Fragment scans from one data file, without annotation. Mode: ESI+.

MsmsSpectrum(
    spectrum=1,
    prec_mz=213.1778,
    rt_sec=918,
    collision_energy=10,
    mass_to_charge=[213.178, 199.180, 195.123, 190.988, 173.001, 172.977, 172.956, 149.940, 143.997, 125.986, 83.021],
    intensity=[10000, 51, 90, 65, 136, 153, 311, 157, 132, 68, 54]
)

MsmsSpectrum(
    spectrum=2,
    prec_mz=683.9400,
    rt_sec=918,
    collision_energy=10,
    mass_to_charge=[683.940, 681.141],
    intensity=[10000, 356]
)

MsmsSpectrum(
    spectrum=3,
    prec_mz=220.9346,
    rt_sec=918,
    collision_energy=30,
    mass_to_charge=[198.001, 196.076, 193.038, 179.107, 175.028, 174.985, 166.987, 162.007, 157.017, 156.969, 155.933, 152.023, 148.977, 137.987, 134.012, 132.982, 131.974, 119.085, 116.970, 116.002, 114.971, 113.963, 105.070, 102.970, 97.991, 96.961, 90.977, 90.948, 89.060, 84.960, 81.070, 58.065, 57.070, 56.965, 55.934, 55.054],
    intensity=[4817, 1286, 746, 771, 3490, 10000, 1503, 605, 1481, 1149, 861, 1297, 782, 695, 7986, 1388, 547, 596, 687, 5282, 8140, 543, 743, 987, 2427, 565, 9531, 539, 1382, 3665, 605, 1028, 1021, 4185, 1789, 547]
)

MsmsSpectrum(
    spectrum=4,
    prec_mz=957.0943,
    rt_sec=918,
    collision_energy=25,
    mass_to_charge=[428.177, 347.157, 329.146, 313.151, 295.141, 290.135, 251.150, 223.155, 204.106, 203.102, 185.092, 157.097, 110.071, 70.065],
    intensity=[329, 116, 142, 139, 133, 512, 1395, 594, 773, 10000, 498, 166, 471, 2454]
)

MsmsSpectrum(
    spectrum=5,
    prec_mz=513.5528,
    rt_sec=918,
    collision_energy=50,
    mass_to_charge=[446.183, 394.140, 335.653, 252.109, 234.099, 225.124, 224.115, 215.139, 197.129, 195.088, 170.118, 167.093, 166.087, 141.066, 130.050, 129.102, 129.066, 121.084, 120.081, 115.087, 113.071, 112.087, 110.072, 103.054, 102.055, 101.071, 87.100, 86.097, 85.048, 84.081, 84.045, 83.061, 72.081, 70.065, 60.045, 56.050],
    intensity=[503, 380, 395, 1086, 560, 672, 393, 1510, 2250, 362, 393, 394, 1268, 607, 422, 953, 1095, 786, 9937, 416, 305, 492, 7095, 397, 4138, 1788, 377, 9155, 375, 2544, 10000, 372, 1776, 3542, 370, 710]
)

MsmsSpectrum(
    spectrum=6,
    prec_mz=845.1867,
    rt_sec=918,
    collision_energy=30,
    mass_to_charge=[829.439, 397.184, 380.193, 371.193, 365.185, 361.183, 333.164, 332.664, 331.198, 314.171, 267.109, 258.109, 251.150, 247.159, 246.156, 242.150, 240.134, 239.114, 230.137, 225.124, 202.091, 201.087, 175.119, 173.092, 155.082, 131.118, 129.103, 110.072, 102.055, 101.071, 100.087, 87.079, 86.097, 84.081, 84.045, 70.065],
    intensity=[668, 858, 694, 798, 987, 616, 679, 2197, 839, 1998, 1705, 1006, 828, 597, 6514, 2886, 707, 739, 661, 728, 723, 10000, 657, 6274, 1273, 1044, 1538, 3232, 1206, 1561, 767, 857, 6455, 873, 1197, 974]
)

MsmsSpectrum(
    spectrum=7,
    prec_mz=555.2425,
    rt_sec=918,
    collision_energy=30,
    mass_to_charge=[555.237, 497.234, 453.201, 277.096],
    intensity=[10000, 132, 165, 50]
)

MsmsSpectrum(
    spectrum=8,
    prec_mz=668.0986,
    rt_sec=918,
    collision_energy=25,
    mass_to_charge=[668.098, 664.596, 664.342, 664.094, 663.844, 663.594, 659.840, 659.592, 642.838, 642.585, 642.334, 642.087, 639.837, 639.588, 628.329, 615.822, 615.571, 615.322, 615.071, 614.820, 610.318, 564.980, 403.183, 351.177, 333.167, 227.102, 214.118, 186.124, 129.102, 120.081, 110.071, 106.050, 86.096, 84.081, 72.081, 70.065],
    intensity=[10000, 1405, 1253, 2377, 1617, 579, 342, 486, 471, 1250, 758, 1366, 439, 373, 1118, 508, 859, 2429, 4161, 2102, 341, 356, 990, 633, 451, 405, 865, 3276, 3360, 1267, 968, 343, 852, 362, 470, 355]
)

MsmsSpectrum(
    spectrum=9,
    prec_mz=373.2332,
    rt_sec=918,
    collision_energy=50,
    mass_to_charge=[255.972, 232.928, 231.865, 214.918, 214.143, 210.149, 204.933, 186.923, 183.157, 182.154, 176.938, 158.928, 140.070, 129.054, 128.070, 126.091, 114.091, 112.076, 111.044, 100.112, 100.076, 95.086, 93.070, 84.960, 84.081, 83.086, 83.049, 81.070, 79.054, 72.081, 70.065, 69.070, 67.054, 57.070, 56.965, 55.054],
    intensity=[117, 461, 615, 519, 117, 1626, 507, 129, 461, 10000, 654, 846, 113, 457, 1329, 759, 3621, 749, 2352, 4731, 1660, 527, 486, 816, 111, 1350, 609, 520, 115, 622, 172, 628, 135, 110, 117, 2056]
)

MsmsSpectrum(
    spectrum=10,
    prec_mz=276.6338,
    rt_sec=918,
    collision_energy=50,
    mass_to_charge=[229.935, 226.893, 226.052, 217.027, 208.883, 203.904, 199.016, 198.898, 191.880, 188.037, 187.029, 181.895, 180.888, 174.021, 173.013, 172.005, 163.885, 135.091, 123.091, 120.980, 111.869, 109.075, 102.969, 98.096, 90.947, 84.959, 83.085, 82.064, 81.069, 70.064, 69.069, 67.053, 58.959, 56.964, 55.933, 55.053],
    intensity=[1492, 3762, 1199, 1087, 869, 1157, 1243, 5781, 1071, 1207, 1338, 5337, 9395, 1134, 1687, 1302, 6548, 1405, 1243, 1862, 3459, 895, 2817, 2595, 1075, 10000, 903, 1158, 1292, 1008, 1493, 1020, 6880, 4343, 3809, 5063]
)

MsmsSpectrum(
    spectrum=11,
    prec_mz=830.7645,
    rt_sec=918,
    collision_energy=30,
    mass_to_charge=[830.767, 713.695, 713.360, 619.320, 491.280, 490.277, 463.286, 462.282, 389.186, 380.192, 377.193, 362.183, 361.183, 353.218, 335.207, 325.167, 324.666, 285.120, 267.109, 251.150, 249.098, 247.160, 246.156, 240.134, 239.114, 234.124, 223.155, 222.124, 183.149, 175.119, 156.077, 129.102, 110.071, 86.096, 84.081, 70.065],
    intensity=[1382, 1092, 826, 1092, 1177, 3794, 1154, 5137, 1921, 2216, 936, 953, 872, 2240, 4338, 1023, 3574, 856, 4277, 2947, 1221, 778, 10000, 5581, 1102, 969, 1177, 1321, 982, 1976, 854, 4749, 9175, 1874, 2566, 1578]
)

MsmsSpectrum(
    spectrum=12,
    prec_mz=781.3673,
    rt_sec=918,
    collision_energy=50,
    mass_to_charge=[369.187, 300.117, 292.128, 275.101, 272.170, 255.143, 249.122, 247.106, 230.112, 221.127, 217.080, 212.101, 195.074, 189.085, 181.095, 175.117, 173.090, 171.075, 161.090, 158.090, 145.095, 143.079, 140.080, 136.074, 120.079, 116.069, 115.085, 112.085, 110.069, 102.053, 101.069, 84.043, 80.946, 74.058, 70.063, 56.047],
    intensity=[1066, 1007, 1427, 992, 2373, 4541, 1323, 1429, 949, 2321, 1381, 1564, 1092, 1294, 1483, 2952, 4922, 3853, 916, 1150, 10000, 909, 1492, 8218, 7822, 1177, 1404, 1255, 1068, 2832, 4604, 3679, 1039, 7349, 8408, 1377]
)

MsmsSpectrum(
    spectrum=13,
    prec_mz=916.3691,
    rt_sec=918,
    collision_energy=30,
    mass_to_charge=[601.190, 467.193, 435.151, 407.157, 406.125, 365.146, 357.105, 349.150, 348.120, 347.136, 332.124, 331.140, 330.093, 320.124, 291.098, 288.083, 281.149, 270.073, 263.104, 262.119, 251.103, 245.093, 235.108, 225.051, 223.108, 217.097, 216.098, 202.083, 185.056, 184.072, 173.056, 136.076, 120.081, 88.040, 87.056, 80.948],
    intensity=[606, 836, 554, 826, 2260, 595, 623, 1210, 745, 754, 630, 1046, 456, 1019, 481, 7432, 1170, 815, 985, 2942, 1043, 627, 1409, 723, 1453, 612, 863, 2371, 840, 602, 2268, 3374, 10000, 592, 610, 521]
)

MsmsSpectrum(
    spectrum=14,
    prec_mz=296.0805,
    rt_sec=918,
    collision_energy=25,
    mass_to_charge=[273.064, 273.026, 255.944, 255.880, 255.054, 255.016, 254.949, 253.881, 250.939, 249.909, 244.965, 237.110, 236.938, 232.928, 231.898, 229.075, 226.954, 222.944, 214.917, 213.922, 211.064, 210.960, 208.944, 208.883, 204.933, 201.006, 186.923, 182.995, 176.938, 120.980, 114.971, 102.970, 90.976, 84.960, 80.948, 60.044],
    intensity=[168, 160, 355, 172, 851, 181, 1589, 184, 5010, 684, 878, 178, 259, 10000, 1214, 281, 1501, 483, 2185, 350, 801, 266, 160, 162, 1385, 593, 513, 443, 249, 167, 267, 372, 158, 1274, 233, 275]
)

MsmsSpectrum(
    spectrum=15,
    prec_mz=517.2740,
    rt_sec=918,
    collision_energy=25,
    mass_to_charge=[511.290, 510.794, 456.272, 455.772, 370.245, 327.134, 317.124, 316.150, 299.139, 280.263, 276.171, 271.153, 267.149, 262.253, 237.134, 227.102, 226.155, 221.128, 186.123, 136.076, 130.105, 129.102, 121.084, 120.081, 110.071, 104.107, 101.071, 88.039, 87.055, 86.096, 84.081, 84.044, 74.060, 72.080, 70.065, 60.044],
    intensity=[555, 535, 667, 1437, 629, 475, 571, 5098, 732, 514, 1055, 852, 736, 809, 471, 1074, 1501, 711, 1107, 3623, 588, 10000, 831, 8613, 980, 465, 1450, 3120, 1633, 6494, 2252, 2020, 2250, 678, 895, 526]
)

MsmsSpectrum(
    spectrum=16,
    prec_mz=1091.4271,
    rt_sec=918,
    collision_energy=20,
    mass_to_charge=[740.284, 611.242, 594.215, 566.219, 497.199, 488.162, 480.173, 473.162, 463.182, 456.136, 430.156, 413.130, 382.171, 373.135, 359.119, 356.108, 355.125, 354.177, 352.150, 344.119, 337.150, 334.139, 327.093, 326.109, 316.114, 268.128, 259.091, 244.092, 240.133, 230.076, 226.082, 223.107, 214.118, 166.085, 120.080, 72.080],
    intensity=[4106, 1501, 1041, 886, 7178, 1309, 1565, 1243, 1020, 1219, 1378, 796, 10000, 6885, 3318, 1295, 1749, 2964, 1327, 3330, 1586, 978, 2430, 1104, 1000, 2439, 1919, 6592, 2788, 3679, 908, 2051, 1714, 1526, 883, 1776]
)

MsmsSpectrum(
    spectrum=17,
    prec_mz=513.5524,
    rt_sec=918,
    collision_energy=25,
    mass_to_charge=[473.283, 277.118, 243.134, 231.113, 225.124, 216.143, 215.139, 198.132, 197.129, 187.072, 167.090, 166.087, 130.050, 129.102, 129.066, 121.085, 120.081, 110.071, 102.055, 101.071, 86.097, 84.081, 84.045, 72.081, 70.066],
    intensity=[968, 1458, 406, 481, 1174, 298, 3071, 341, 3445, 222, 367, 7251, 102, 355, 379, 875, 10000, 118, 3765, 338, 2966, 311, 2205, 385, 1873]
)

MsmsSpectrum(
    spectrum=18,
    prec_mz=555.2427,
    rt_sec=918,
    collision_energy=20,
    mass_to_charge=[555.238],
    intensity=[10000]
)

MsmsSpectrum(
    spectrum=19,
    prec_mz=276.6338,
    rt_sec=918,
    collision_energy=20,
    mass_to_charge=[256.133, 255.135, 254.134, 253.881, 253.126, 252.951, 252.873, 246.148, 246.119, 245.128, 239.111, 233.111, 230.956, 229.995, 226.893, 226.129, 225.114, 217.105, 212.946, 212.112, 211.984, 211.927, 211.105, 208.883, 205.104, 204.097, 198.096, 197.089, 191.880, 191.088, 190.081, 184.081, 183.073, 177.073, 117.997, 99.986],
    intensity=[1207, 1605, 4636, 8516, 1118, 2103, 10000, 1318, 3535, 1208, 5142, 6494, 4670, 2133, 5366, 4133, 4871, 1238, 4146, 1390, 2612, 1334, 2498, 2688, 2886, 8867, 1930, 3801, 2296, 1151, 3262, 2109, 1471, 1744, 1937, 2147]
)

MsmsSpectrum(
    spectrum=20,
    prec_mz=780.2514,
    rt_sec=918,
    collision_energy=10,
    mass_to_charge=[780.250, 533.283, 490.214, 386.214, 272.172],
    intensity=[10000, 77, 75, 258, 466]
)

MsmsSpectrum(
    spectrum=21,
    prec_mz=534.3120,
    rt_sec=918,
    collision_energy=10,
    mass_to_charge=[534.311, 531.676, 531.478, 531.276, 531.078, 528.076, 527.875, 527.676, 527.479, 518.288, 517.285, 499.279],
    intensity=[10000, 113, 150, 122, 95, 63, 84, 112, 56, 269, 1967, 69]
)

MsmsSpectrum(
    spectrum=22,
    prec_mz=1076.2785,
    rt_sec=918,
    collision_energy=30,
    mass_to_charge=[390.175, 328.159, 311.133, 276.132, 262.116, 244.091, 240.132, 239.148, 234.121, 214.116, 197.090, 187.125, 187.105, 186.121, 169.094, 165.100, 148.077, 147.074, 141.100, 136.073, 130.047, 129.100, 129.063, 127.084, 120.078, 102.052, 101.068, 100.073, 88.037, 87.052, 86.094, 84.078, 84.042, 72.078, 70.026, 55.051],
    intensity=[497, 903, 328, 550, 751, 379, 1530, 545, 1832, 3064, 474, 956, 1613, 10000, 1584, 436, 313, 5029, 1830, 278, 6216, 3689, 246, 1395, 2490, 740, 1564, 265, 2355, 1896, 2480, 2192, 3652, 3916, 486, 343]
)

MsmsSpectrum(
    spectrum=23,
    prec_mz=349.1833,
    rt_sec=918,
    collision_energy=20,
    mass_to_charge=[349.183, 175.034],
    intensity=[10000, 57]
)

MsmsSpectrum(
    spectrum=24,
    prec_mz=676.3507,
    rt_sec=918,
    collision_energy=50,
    mass_to_charge=[267.109, 246.156, 242.150, 241.082, 240.134, 240.098, 239.114, 225.124, 215.139, 212.103, 201.087, 197.129, 195.077, 185.092, 183.149, 175.119, 173.092, 157.097, 155.082, 131.118, 129.102, 129.066, 115.087, 112.087, 110.072, 102.055, 101.071, 100.087, 87.100, 87.079, 86.097, 84.081, 84.045, 83.061, 70.065, 56.050],
    intensity=[872, 1218, 740, 685, 1302, 474, 565, 690, 1035, 654, 1997, 875, 516, 547, 1307, 606, 4175, 717, 1637, 1331, 4741, 765, 637, 811, 6655, 5552, 2133, 470, 475, 527, 10000, 4873, 5420, 646, 6055, 566]
)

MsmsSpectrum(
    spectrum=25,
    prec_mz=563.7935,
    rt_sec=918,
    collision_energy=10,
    mass_to_charge=[563.794, 561.458, 561.290, 201.087, 173.092],
    intensity=[10000, 105, 102, 598, 329]
)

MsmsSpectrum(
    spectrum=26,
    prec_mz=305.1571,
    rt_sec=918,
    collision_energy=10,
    mass_to_charge=[305.247, 305.210, 305.157, 304.263, 304.235],
    intensity=[1279, 168, 10000, 85, 201]
)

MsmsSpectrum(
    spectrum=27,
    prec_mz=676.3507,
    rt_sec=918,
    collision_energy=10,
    mass_to_charge=[676.751, 676.551, 676.351],
    intensity=[9717, 10000, 5596]
)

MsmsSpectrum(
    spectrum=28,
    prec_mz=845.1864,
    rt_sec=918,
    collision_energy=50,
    mass_to_charge=[362.182, 268.141, 267.109, 258.108, 251.150, 246.156, 242.150, 241.082, 240.134, 240.098, 239.114, 225.123, 215.139, 212.103, 201.087, 197.128, 195.076, 183.149, 175.119, 173.092, 157.097, 155.081, 131.118, 129.102, 129.066, 115.087, 112.087, 110.071, 102.055, 101.071, 87.079, 86.096, 84.081, 84.044, 83.060, 70.065],
    intensity=[676, 683, 1295, 740, 703, 1624, 1217, 872, 1820, 754, 858, 925, 1171, 898, 3674, 948, 666, 1309, 836, 4460, 667, 1477, 1586, 5615, 933, 1026, 1109, 8730, 3811, 2883, 704, 10000, 5488, 4939, 818, 6177]
)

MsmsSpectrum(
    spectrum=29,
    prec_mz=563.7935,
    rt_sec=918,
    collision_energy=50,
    mass_to_charge=[267.109, 246.156, 242.150, 241.082, 240.134, 239.114, 225.123, 215.139, 212.103, 207.149, 201.087, 197.129, 195.077, 187.072, 185.092, 183.149, 175.119, 173.092, 167.082, 157.097, 155.082, 131.118, 129.102, 129.066, 115.087, 112.087, 110.072, 102.055, 101.071, 87.100, 86.097, 84.081, 84.045, 83.061, 70.065, 56.050],
    intensity=[679, 986, 400, 535, 911, 448, 508, 988, 552, 409, 822, 1008, 517, 400, 478, 1431, 558, 2793, 388, 747, 1287, 1044, 4238, 757, 581, 667, 5557, 5293, 1772, 534, 10000, 5142, 6719, 516, 7207, 581]
)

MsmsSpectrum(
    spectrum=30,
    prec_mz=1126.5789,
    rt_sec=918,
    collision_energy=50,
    mass_to_charge=[362.183, 268.141, 267.109, 258.109, 251.150, 246.156, 242.150, 241.082, 240.134, 240.098, 239.114, 225.124, 215.139, 212.103, 201.087, 197.129, 195.077, 187.072, 183.149, 175.119, 173.092, 155.082, 131.118, 129.102, 129.066, 115.087, 112.087, 110.072, 102.055, 101.071, 87.079, 86.097, 84.081, 84.045, 83.061, 70.065],
    intensity=[1024, 1180, 1816, 1005, 1276, 2029, 1591, 1178, 1708, 888, 1107, 1125, 1097, 1144, 4880, 1035, 925, 1081, 1913, 1041, 4629, 1448, 1732, 5049, 1210, 2063, 1993, 9844, 3254, 3389, 856, 10000, 5762, 5376, 852, 8750]
)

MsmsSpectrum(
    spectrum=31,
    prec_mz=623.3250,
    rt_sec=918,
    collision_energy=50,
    mass_to_charge=[462.282, 380.193, 362.182, 335.207, 267.108, 251.150, 249.098, 246.156, 240.134, 239.113, 224.175, 222.123, 215.139, 211.144, 187.071, 185.092, 183.149, 176.117, 175.118, 171.112, 167.081, 157.097, 139.086, 130.105, 129.102, 115.086, 112.086, 110.071, 102.054, 101.070, 86.096, 85.084, 84.080, 84.044, 70.064, 56.049],
    intensity=[716, 560, 668, 753, 1241, 889, 534, 1187, 1750, 695, 405, 685, 425, 435, 508, 805, 2042, 437, 821, 431, 424, 1483, 415, 551, 9536, 411, 466, 6118, 1423, 822, 5269, 431, 8623, 2993, 10000, 501]
)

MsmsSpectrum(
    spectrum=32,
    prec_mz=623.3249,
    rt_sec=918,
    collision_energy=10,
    mass_to_charge=[623.575, 623.325],
    intensity=[10000, 8193]
)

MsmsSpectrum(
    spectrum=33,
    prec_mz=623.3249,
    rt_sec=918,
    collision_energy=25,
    mass_to_charge=[623.325, 619.570, 619.321, 619.072, 618.822, 615.846, 606.067, 605.817, 605.566, 587.789, 587.288, 563.794, 559.303, 535.272, 501.599, 490.277, 462.282, 392.194, 391.861, 389.688, 389.187, 353.218, 335.207, 325.167, 324.665, 267.108, 246.156, 241.137, 240.134, 222.123, 130.105, 129.102, 110.071, 102.054, 86.096, 84.080],
    intensity=[10000, 135, 419, 327, 161, 245, 184, 340, 280, 390, 721, 144, 290, 143, 178, 368, 225, 263, 447, 137, 562, 773, 453, 493, 1622, 163, 634, 163, 1599, 253, 157, 2733, 183, 153, 564, 637]
)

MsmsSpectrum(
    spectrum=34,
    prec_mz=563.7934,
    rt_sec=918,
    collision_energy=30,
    mass_to_charge=[563.787, 490.217, 458.218, 397.191, 375.860, 371.193, 365.186, 353.182, 332.664, 267.109, 258.109, 246.156, 242.150, 240.134, 225.124, 215.139, 202.091, 201.087, 197.129, 183.149, 174.096, 173.092, 171.113, 155.082, 131.118, 129.102, 128.071, 110.072, 110.060, 102.055, 101.071, 87.100, 86.097, 84.081, 84.045, 70.065],
    intensity=[695, 411, 352, 1136, 417, 281, 324, 378, 883, 374, 399, 1109, 1389, 771, 1033, 1428, 368, 4639, 1025, 626, 665, 8872, 307, 2881, 1797, 3416, 291, 804, 373, 4900, 1114, 483, 10000, 1805, 2179, 1345]
)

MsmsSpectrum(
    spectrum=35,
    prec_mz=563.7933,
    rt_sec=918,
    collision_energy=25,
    mass_to_charge=[563.788, 490.217, 426.203, 397.860, 397.191, 375.860, 353.182, 333.165, 332.663, 314.171, 258.109, 246.156, 242.150, 240.135, 225.124, 215.139, 202.091, 201.087, 197.129, 183.149, 174.096, 173.092, 156.085, 155.082, 138.055, 131.118, 129.102, 128.071, 110.060, 102.055, 101.071, 87.100, 86.097, 84.081, 84.045, 70.065],
    intensity=[351, 244, 210, 283, 1282, 224, 186, 245, 878, 197, 204, 469, 1295, 318, 707, 764, 539, 6270, 510, 187, 734, 10000, 191, 2610, 231, 1046, 1478, 215, 242, 3044, 424, 274, 5205, 611, 982, 383]
)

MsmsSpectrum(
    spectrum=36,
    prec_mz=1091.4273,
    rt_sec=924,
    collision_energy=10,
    mass_to_charge=[1091.426, 1073.417, 927.348, 926.348, 870.328, 869.326, 852.301, 851.317, 824.305, 741.286, 740.284, 710.263, 612.243, 611.241, 596.239, 595.235, 497.198, 488.162, 481.192, 463.182, 430.156, 382.171, 373.135, 352.150, 244.092],
    intensity=[1934, 183, 232, 2089, 975, 8247, 485, 100, 1069, 1437, 10000, 1231, 109, 2678, 169, 1781, 330, 207, 2054, 337, 172, 155, 832, 158, 164]
)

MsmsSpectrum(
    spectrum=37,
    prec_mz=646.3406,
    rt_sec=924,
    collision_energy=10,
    mass_to_charge=[646.591, 646.340],
    intensity=[10000, 7412]
)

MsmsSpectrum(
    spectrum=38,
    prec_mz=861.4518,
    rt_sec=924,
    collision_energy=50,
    mass_to_charge=[351.177, 333.166, 316.151, 299.170, 299.138, 257.124, 249.159, 242.149, 227.102, 226.154, 225.098, 219.123, 219.097, 201.086, 199.107, 186.123, 186.087, 169.096, 141.101, 136.075, 130.105, 129.101, 127.086, 120.080, 111.074, 110.070, 101.070, 93.044, 86.095, 85.083, 84.080, 84.044, 83.059, 72.080, 70.064, 56.049],
    intensity=[397, 645, 914, 283, 505, 340, 287, 256, 1400, 1327, 906, 756, 249, 1245, 1791, 735, 310, 312, 547, 2830, 526, 10000, 442, 2822, 363, 7456, 363, 297, 1121, 269, 6118, 597, 468, 1090, 6177, 260]
)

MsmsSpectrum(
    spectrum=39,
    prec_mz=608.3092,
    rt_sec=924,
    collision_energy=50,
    mass_to_charge=[412.198, 365.193, 337.198, 333.130, 284.139, 264.109, 256.144, 252.109, 251.150, 247.102, 246.098, 234.098, 224.114, 223.155, 203.121, 200.139, 199.180, 195.087, 178.134, 167.092, 159.091, 130.065, 129.102, 125.071, 122.071, 120.080, 111.074, 110.071, 101.071, 95.060, 87.100, 86.096, 84.081, 84.044, 70.065, 69.070],
    intensity=[230, 437, 536, 773, 649, 230, 689, 1564, 245, 239, 2537, 619, 421, 301, 232, 391, 698, 468, 487, 376, 869, 572, 2944, 674, 251, 1531, 223, 4304, 285, 254, 462, 10000, 2585, 521, 2678, 786]
)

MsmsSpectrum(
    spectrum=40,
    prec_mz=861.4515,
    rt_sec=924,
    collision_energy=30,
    mass_to_charge=[542.301, 541.298, 444.245, 438.209, 370.244, 351.177, 339.238, 334.170, 333.166, 327.134, 317.153, 316.150, 299.139, 276.170, 249.159, 245.113, 228.106, 227.158, 227.102, 226.154, 225.097, 219.097, 214.118, 201.086, 199.107, 186.123, 169.096, 136.075, 130.105, 129.101, 120.080, 110.070, 86.095, 84.080, 72.080, 70.064],
    intensity=[315, 1514, 329, 649, 461, 2739, 493, 320, 2135, 454, 1198, 10000, 532, 685, 347, 341, 346, 634, 3784, 5610, 1444, 494, 405, 858, 1321, 3477, 485, 1785, 322, 6929, 1127, 5454, 873, 2305, 869, 2352]
)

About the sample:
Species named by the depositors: Homo sapiens
Data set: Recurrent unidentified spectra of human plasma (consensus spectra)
